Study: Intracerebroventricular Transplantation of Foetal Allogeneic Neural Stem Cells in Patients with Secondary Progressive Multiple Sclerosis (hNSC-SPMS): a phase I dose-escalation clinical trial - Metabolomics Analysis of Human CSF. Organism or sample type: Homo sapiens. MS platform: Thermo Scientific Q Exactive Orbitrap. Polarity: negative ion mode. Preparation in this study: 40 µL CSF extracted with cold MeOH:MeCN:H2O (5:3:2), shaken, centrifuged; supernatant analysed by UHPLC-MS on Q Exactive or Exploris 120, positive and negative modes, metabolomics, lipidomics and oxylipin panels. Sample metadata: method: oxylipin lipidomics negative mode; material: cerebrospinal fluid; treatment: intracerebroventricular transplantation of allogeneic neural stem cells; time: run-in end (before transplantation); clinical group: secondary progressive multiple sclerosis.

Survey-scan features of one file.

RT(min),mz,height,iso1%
0.88,132.867,2.4e5,-
0.88,365.136,2.4e5,-
0.88,130.086,2.3e5,-
0.88,245.983,2.3e5,-
0.88,218.103,2.0e5,-
0.88,203.014,1.9e5,-
0.88,202.072,1.9e5,-
0.88,303.084,1.8e5,-
0.88,130.050,1.7e5,-
0.88,123.901,1.7e5,-
0.88,124.890,1.6e5,-
0.88,180.917,1.6e5,-
0.88,242.067,1.5e5,-
0.88,134.864,1.5e5,-
0.88,185.993,1.4e5,-
0.88,205.035,1.4e5,-
0.88,260.078,1.3e5,-
0.88,432.985,1.2e5,-
0.88,313.052,1.2e5,-
0.88,276.086,1.1e5,-
0.88,269.942,1.1e5,-
0.88,279.040,1.1e5,-
0.88,261.042,1.1e5,-
0.88,208.983,1.1e5,-
0.88,479.923,1.1e5,-
0.88,258.997,1.1e5,-
0.88,551.149,1.1e5,-
0.88,510.852,1.0e5,-
0.88,467.959,1.0e5,-
0.88,171.946,1.0e5,-
0.88,160.061,1.0e5,-
0.88,347.979,9.8e4,-
0.88,325.066,9.6e4,-
0.88,213.002,9.5e4,-
0.88,466.969,9.2e4,-
0.88,243.968,8.6e4,-
0.88,201.993,8.5e4,-
0.88,235.974,8.0e4,-
0.88,371.011,7.9e4,-
0.88,230.013,7.7e4,-
0.88,311.956,7.7e4,-
0.88,257.076,7.7e4,-
0.88,263.009,7.7e4,-
0.88,211.083,7.3e4,-
0.88,252.980,7.3e4,-
0.88,155.951,7.3e4,-
0.88,303.034,7.3e4,-
0.88,292.943,7.1e4,-
0.88,282.060,7.0e4,-
0.88,241.012,6.9e4,-
0.88,315.097,6.8e4,-
0.88,381.040,6.8e4,-
0.88,136.862,6.7e4,-
0.88,144.066,6.7e4,-
0.88,363.881,6.2e4,-
0.88,169.061,6.1e4,-
0.88,279.971,6.1e4,-
0.88,353.950,6.0e4,-
0.88,197.068,5.9e4,-
0.88,247.044,5.2e4,-
0.88,269.088,5.1e4,-
0.88,142.050,5.0e4,-
0.88,173.962,4.8e4,-
0.88,269.026,4.8e4,-
0.88,110.024,4.7e4,-
0.88,525.917,4.6e4,-
0.88,138.030,4.6e4,-
0.88,546.829,4.5e4,-
0.88,371.920,4.3e4,-
0.88,208.973,4.3e4,-
0.88,116.034,4.0e4,-
0.88,390.001,3.9e4,-
0.88,216.894,3.9e4,-
0.88,237.008,3.8e4,-
0.88,167.046,3.5e4,-
0.88,139.016,3.2e4,-
0.89,413.904,3.0e5,-
0.89,369.961,1.4e5,-
0.89,272.958,1.2e5,-
0.89,217.030,1.1e5,-
0.89,137.035,1.1e5,-
0.89,154.927,1.1e5,-
0.89,415.901,8.9e4,-
0.89,222.030,8.2e4,-
0.89,162.995,8.2e4,-
0.89,471.863,7.8e4,-
0.89,325.016,7.7e4,-
0.89,271.940,7.2e4,-
0.89,326.984,7.1e4,-
0.89,227.905,7.0e4,-
0.89,243.932,6.6e4,-
0.89,316.956,6.5e4,-
0.89,257.900,6.5e4,-
0.89,204.941,6.5e4,-
0.89,198.924,6.4e4,-
0.89,192.917,5.7e4,-
0.89,183.915,5.5e4,-
0.89,229.902,5.0e4,-
0.89,322.856,4.3e4,-
0.89,259.999,4.2e4,-
0.89,318.953,4.1e4,-
0.89,206.938,3.6e4,-
0.89,181.925,3.6e4,-
0.89,136.039,3.1e4,-
0.89,317.945,3.1e4,-
0.89,197.946,2.9e4,-
0.89,307.008,2.8e4,-
0.89,160.998,2.8e5,-
0.89,217.884,1.2e5,-
0.89,423.933,8.5e4,-
0.89,177.022,7.2e4,-
0.89,113.034,6.5e4,-
0.89,192.936,6.5e4,-
0.89,155.045,4.8e4,-
0.89,473.860,3.9e4,-
0.89,217.895,3.7e4,-
0.89,148.967,3.5e4,-
0.89,121.896,3.3e4,-
0.89,302.898,2.7e4,-
0.89,196.072,2.6e4,-
0.90,181.918,1.7e5,-
0.90,229.069,1.6e5,-
0.90,133.040,1.3e5,-
0.90,171.027,1.1e5,-
0.90,139.050,9.5e4,-
0.90,208.953,8.8e4,-
0.90,180.920,6.7e4,-
0.90,207.088,4.9e4,-
0.90,151.061,4.3e4,-
0.90,120.898,4.2e4,-
0.90,337.013,3.5e4,-
0.90,217.073,3.3e4,-
0.90,137.023,3.0e4,-
0.90,250.955,2.8e4,-
0.90,162.067,1.3e5,-
0.90,164.839,1.1e5,-
0.90,227.054,9.6e4,-
0.90,111.019,7.9e4,-
0.90,134.894,7.8e4,-
0.90,175.014,6.9e4,-
0.90,112.039,6.4e4,-
0.90,219.089,4.9e4,-
0.90,149.035,4.1e4,-
0.90,292.987,3.6e4,-
0.90,125.891,3.4e4,-
0.90,110.043,3.3e4,-
0.90,182.916,3.1e4,-
0.91,140.046,8.7e4,-
0.91,172.998,8.4e4,-
0.91,178.062,7.4e4,-
0.91,183.027,4.4e4,-
0.91,129.878,4.4e4,-
0.91,199.022,3.1e4,-
0.91,144.869,2.9e4,-
0.92,107.024,1.1e5,-
0.92,216.089,4.7e4,-
0.92,166.835,4.1e4,-
0.92,127.873,4.0e4,-
0.92,176.046,3.9e4,-
0.92,210.950,2.9e4,-
0.92,125.035,1.7e5,-
0.92,121.040,1.6e5,-
0.92,145.051,1.5e5,-
0.92,121.051,1.5e5,-
0.92,166.062,1.1e5,-
0.92,110.035,1.1e5,-
0.92,157.051,1.1e5,-
0.92,189.078,1.0e5,-
0.92,160.051,9.1e4,-
0.92,119.024,8.1e4,-
0.92,126.880,7.3e4,-
0.92,116.024,7.2e4,-
0.92,201.078,6.7e4,-
0.92,193.073,5.4e4,-
0.92,173.046,5.1e4,-
0.92,156.056,4.6e4,-
0.92,126.030,4.6e4,-
0.92,195.113,3.7e4,-
0.92,214.073,3.6e4,-
0.92,238.932,3.5e4,-
0.92,198.078,3.5e4,-
0.92,172.051,3.3e4,-
0.92,173.868,3.3e4,-
0.92,135.019,2.5e4,-
0.93,136.051,2.4e5,-
0.93,245.947,2.0e5,-
0.93,175.062,1.2e5,-
0.93,102.956,9.2e4,-
0.93,152.046,8.2e4,-
0.93,164.046,8.0e4,-
0.93,149.046,7.5e4,-
0.93,187.062,7.4e4,-
0.93,146.035,7.2e4,-
0.93,205.073,4.9e4,-
0.93,128.870,4.9e4,-
0.93,141.030,4.9e4,-
0.93,154.898,4.2e4,-
0.93,190.073,3.8e4,-
0.93,228.089,3.6e4,-
0.93,130.868,3.1e4,-
